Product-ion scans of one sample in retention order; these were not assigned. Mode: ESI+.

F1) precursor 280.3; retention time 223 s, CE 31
207.3 = 66,
219.2 = 55,
234.2 = 1000,
235.2 = 175,
236.2 = 69

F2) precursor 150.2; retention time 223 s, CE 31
107.1 = 179,
122.1 = 154,
123.1 = 168,
130.0 = 130,
131.1 = 745,
132.1 = 1000,
133.1 = 214,
150.2 = 180

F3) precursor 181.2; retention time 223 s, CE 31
133.1 = 591,
134.1 = 1000,
135.1 = 267,
149.0 = 93

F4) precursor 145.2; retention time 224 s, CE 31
85.1 = 1000,
86.1 = 71,
99.1 = 60,
103.1 = 61,
127.0 = 591

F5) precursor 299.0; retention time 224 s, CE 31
150.1 = 1000

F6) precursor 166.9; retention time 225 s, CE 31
107.1 = 51,
120.1 = 1000,
121.2 = 196,
123.1 = 65,
125.2 = 44,
134.3 = 53,
135.0 = 403,
138.2 = 140,
139.2 = 131,
148.1 = 71,
149.1 = 308,
150.1 = 249

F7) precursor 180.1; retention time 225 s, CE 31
119.1 = 41,
121.2 = 63,
132.2 = 154,
133.1 = 755,
134.1 = 717,
135.1 = 151,
161.0 = 352,
162.3 = 197,
163.1 = 1000

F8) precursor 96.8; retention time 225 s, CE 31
55.1 = 358,
68.1 = 386,
69.1 = 1000,
79.1 = 969,
80.0 = 115,
97.2 = 143

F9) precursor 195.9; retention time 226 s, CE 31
137.1 = 40,
149.1 = 50,
151.2 = 44,
154.1 = 80,
163.9 = 1000,
177.0 = 117,
178.1 = 145,
179.1 = 195

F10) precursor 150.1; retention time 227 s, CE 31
104.2 = 73,
107.1 = 113,
121.1 = 226,
122.1 = 224,
123.1 = 707,
130.0 = 114,
131.1 = 867,
132.1 = 1000,
133.0 = 398,
150.1 = 169

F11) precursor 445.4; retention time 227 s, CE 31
251.6 = 74,
273.6 = 62,
295.5 = 68,
414.8 = 47,
428.3 = 1000,
436.7 = 490

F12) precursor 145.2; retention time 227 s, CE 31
85.1 = 1000,
86.1 = 56,
103.1 = 54,
127.0 = 488

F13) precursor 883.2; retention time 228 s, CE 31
580.5 = 51,
633.5 = 41,
668.7 = 42,
677.7 = 1000,
678.6 = 218,
727.1 = 57,
732.4 = 71,
756.4 = 50,
834.1 = 65,
859.9 = 62,
872.5 = 43

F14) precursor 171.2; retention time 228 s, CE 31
72.1 = 117,
89.1 = 1000

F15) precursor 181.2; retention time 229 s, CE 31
133.2 = 637,
134.1 = 1000,
135.1 = 251,
148.9 = 126,
162.0 = 41

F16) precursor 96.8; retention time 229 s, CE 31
55.2 = 500,
57.3 = 64,
69.1 = 1000,
79.2 = 344,
81.9 = 67

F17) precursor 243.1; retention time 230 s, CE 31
172.1 = 1000,
173.1 = 113,
198.1 = 685,
199.2 = 99,
200.1 = 660,
201.1 = 93,
216.1 = 141,
225.9 = 295,
243.1 = 126

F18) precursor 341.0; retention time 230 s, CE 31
171.2 = 1000,
310.2 = 75

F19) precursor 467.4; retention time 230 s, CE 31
229.7 = 65,
251.6 = 74,
273.6 = 102,
295.5 = 76,
317.5 = 52,
450.3 = 1000,
458.7 = 374

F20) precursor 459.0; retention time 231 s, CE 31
133.2 = 186,
155.1 = 77,
177.1 = 298,
199.1 = 355,
207.7 = 166,
221.1 = 1000,
229.5 = 326,
239.3 = 67,
243.1 = 604,
243.7 = 96,
251.6 = 399,
265.0 = 544,
265.7 = 51,
273.6 = 219,
287.0 = 214,
295.5 = 159,
308.9 = 274,
317.4 = 50,
324.3 = 131,
330.8 = 55,
353.1 = 207,
364.4 = 51,
396.9 = 235,
406.2 = 302,
406.8 = 82,
412.4 = 68,
414.7 = 176,
426.5 = 57,
428.2 = 235,
436.7 = 171,
437.3 = 78,
440.5 = 140,
441.3 = 101,
448.2 = 49,
448.9 = 77,
450.1 = 796

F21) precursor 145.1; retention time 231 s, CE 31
85.1 = 1000,
86.2 = 62,
103.2 = 50,
127.1 = 507

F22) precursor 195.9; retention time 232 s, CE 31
133.1 = 41,
135.2 = 46,
137.1 = 69,
151.1 = 42,
154.2 = 103,
163.3 = 158,
164.0 = 1000,
168.1 = 44,
177.2 = 142,
178.1 = 129,
179.1 = 53

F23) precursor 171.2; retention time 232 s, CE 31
72.1 = 114,
89.1 = 1000,
125.1 = 122,
135.1 = 57,
153.1 = 101

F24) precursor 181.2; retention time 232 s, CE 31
132.3 = 47,
133.2 = 591,
134.1 = 1000,
135.1 = 230,
149.0 = 88

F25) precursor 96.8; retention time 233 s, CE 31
55.1 = 651,
66.2 = 186,
69.2 = 1000,
70.3 = 58,
79.1 = 977

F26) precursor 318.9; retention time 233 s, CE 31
141.2 = 484,
151.2 = 243,
167.3 = 136,
181.1 = 110,
188.2 = 178,
196.0 = 69,
213.2 = 78,
219.6 = 68,
221.3 = 77,
233.5 = 82,
258.3 = 86,
259.2 = 103,
261.3 = 84,
262.3 = 100,
263.2 = 330,
266.9 = 72,
272.1 = 400,
273.2 = 143,
274.2 = 158,
276.0 = 224,
277.1 = 113,
283.1 = 81,
286.1 = 186,
287.3 = 202,
288.2 = 240,
289.2 = 112,
290.3 = 154,
291.2 = 72,
294.6 = 70,
299.2 = 94,
300.2 = 816,
301.3 = 1000,
302.3 = 124,
303.1 = 73,
304.3 = 68,
305.7 = 98

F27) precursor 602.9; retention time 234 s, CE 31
272.2 = 63,
299.5 = 93,
300.3 = 103,
301.1 = 419,
302.1 = 1000,
303.1 = 414,
304.2 = 57,
330.3 = 67,
391.8 = 56,
428.3 = 58,
435.3 = 136,
456.3 = 56,
467.0 = 56,
490.2 = 69,
503.6 = 76,
521.2 = 110,
539.5 = 70,
542.8 = 105,
544.4 = 106,
548.7 = 62,
555.4 = 93,
557.3 = 104,
566.1 = 102,
569.4 = 78,
571.5 = 115,
572.5 = 175,
573.5 = 116,
574.4 = 86,
575.2 = 57,
582.1 = 62,
583.2 = 230,
584.0 = 162,
585.1 = 275,
586.5 = 146,
593.2 = 66,
594.5 = 94

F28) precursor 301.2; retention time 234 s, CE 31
133.1 = 725,
134.1 = 1000,
271.2 = 118

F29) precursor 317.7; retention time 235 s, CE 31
151.2 = 66,
233.3 = 45,
243.2 = 49,
244.1 = 97,
245.0 = 55,
246.3 = 56,
247.3 = 49,
257.2 = 89,
258.2 = 53,
260.3 = 133,
261.2 = 187,
270.2 = 59,
271.3 = 179,
272.1 = 95,
273.2 = 115,
274.3 = 57,
280.7 = 43,
285.0 = 175,
286.3 = 84,
287.3 = 224,
288.3 = 42,
289.2 = 197,
290.2 = 76,
298.2 = 240,
299.2 = 1000,
300.2 = 292,
301.1 = 75,
308.0 = 80

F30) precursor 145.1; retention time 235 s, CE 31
85.1 = 1000,
86.1 = 58,
103.1 = 49,
127.0 = 526

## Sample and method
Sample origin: Rattus norvegicus
Instrument: Thermo Q Exactive Orbitrap
Study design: Study of cerebral metabolite pools in rat brain after acute cocaine injection and after withdrawal following repeated cocaine, compared with controls.
Sample: material: brain tissue; method: positive mode, reversed phase C18-PFP; chromatography: Reversed phase; ACE Excel 2 C18-PFP (100 x 2.1mm, 2um)
Title: Cocaine administration and withdrawal
